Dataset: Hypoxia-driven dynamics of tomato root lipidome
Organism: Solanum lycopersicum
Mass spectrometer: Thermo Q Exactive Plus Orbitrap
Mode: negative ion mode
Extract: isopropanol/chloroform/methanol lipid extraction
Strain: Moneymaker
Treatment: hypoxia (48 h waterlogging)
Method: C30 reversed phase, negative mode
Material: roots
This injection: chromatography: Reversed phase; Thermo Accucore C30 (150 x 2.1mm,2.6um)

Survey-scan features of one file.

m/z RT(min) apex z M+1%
210.9158 7.37 1.1e5 - -
244.8484 7.37 1.0e5 - -
116.9232 7.37 7.5e4 - -
277.8747 7.37 5.4e4 - -
823.4402 7.40 1.7e5 1 59
115.9156 7.40 1.1e5 - -
144.8667 7.40 7.6e4 - -
116.9689 7.40 5.4e4 - -
627.4114 7.43 6.8e4 1 52
193.0340 7.43 5.5e4 - -
398.1764 7.45 6.0e4 - -
158.9678 7.51 1.3e5 - -
248.9601 7.51 1.2e5 - -
693.3888 7.51 5.7e4 - -
331.8286 7.51 5.7e4 - -
437.2056 7.51 5.5e4 - -
226.9780 7.53 3.9e5 - -
790.4664 7.53 1.8e5 1 45
158.9897 7.53 5.1e4 - -
112.9800 7.56 1.4e5 - -
146.9221 7.59 3.2e5 - -
465.3040 7.59 8.3e4 - -
158.9110 7.59 7.7e4 - -
118.9254 7.61 3.2e5 - -
113.0231 7.61 2.2e5 - -
158.9813 7.61 1.6e5 - -
159.0395 7.61 1.3e5 - -
116.9236 7.61 8.3e4 - -
333.8559 7.61 8.0e4 - -
116.9312 7.61 7.3e4 - -
158.9833 7.61 5.6e4 - -
280.8982 7.61 5.0e4 - -
528.1485 7.64 1.8e5 1 41
269.2486 7.64 1.4e5 - -
112.9801 7.64 1.4e5 - -
115.9600 7.64 1.3e5 - -
383.2591 7.64 1.1e5 - -
403.3064 7.64 9.3e4 - -
315.2540 7.64 8.4e4 - -
193.9305 7.64 7.0e4 - -
211.0793 7.64 6.5e4 - -
412.1770 7.64 6.1e4 - -
100.9245 7.66 4.5e5 - -
158.9679 7.66 1.3e5 - -
115.9149 7.66 1.2e5 - -
242.9055 7.66 6.3e4 - -
341.2696 7.77 7.9e4 - -
513.3794 7.79 9.0e4 - -
702.4143 7.82 1.0e5 1 41
115.8785 7.85 1.2e5 - -
607.3850 7.85 1.1e5 1 45
144.8653 7.85 7.9e4 - -
112.9976 7.85 6.9e4 - -
641.4270 7.87 1.7e5 1 32
642.3462 7.87 7.0e4 - -
596.3578 7.87 5.6e4 - -
440.1871 7.90 2.0e5 1 30
395.1893 7.90 1.0e5 1 23
330.8569 7.93 7.4e4 - -
116.8861 7.93 6.6e4 - -
190.9203 7.95 1.6e5 - -
163.9208 7.95 5.9e4 - -
766.4665 7.98 2.2e5 1 52
118.9350 8.01 1.5e5 - -
144.9162 8.01 8.8e4 - -
377.1648 8.01 5.8e4 - -
257.9084 8.03 1.9e5 - -
213.9180 8.03 9.0e4 - -
119.9333 8.03 5.4e4 - -
115.9236 8.06 1.3e5 - -
179.8914 8.06 7.9e4 - -
174.9253 8.06 4.9e4 - -
130.9277 8.09 3.4e5 - -
115.9598 8.09 1.2e5 - -
144.9280 8.09 8.1e4 - -
144.9791 8.09 7.8e4 - -
116.9314 8.09 7.5e4 - -
116.9683 8.09 6.8e4 - -
214.9087 8.11 6.0e4 - -
113.0231 8.14 2.0e5 - -
610.4087 8.14 1.0e5 1 44
241.9132 8.14 5.5e4 - -
206.8826 8.17 7.0e4 - -
112.9977 8.17 5.5e4 - -
605.4058 8.19 1.8e5 1 45
627.4479 8.19 7.7e4 - -
112.9802 8.22 1.4e5 - -
842.5551 8.22 1.2e5 1 63
115.9150 8.22 1.1e5 - -
116.9234 8.25 8.7e4 - -
655.4428 8.27 4.5e5 1 39
678.4140 8.30 1.1e5 1 48
164.8944 8.30 6.5e4 - -
112.9462 8.33 1.0e5 - -
583.1362 8.33 5.5e4 - -
173.9252 8.35 3.5e5 - -
597.1887 8.35 1.1e5 1 43
707.4046 8.35 7.3e4 - -
551.1986 8.35 6.7e4 - -
193.9306 8.35 6.6e4 - -
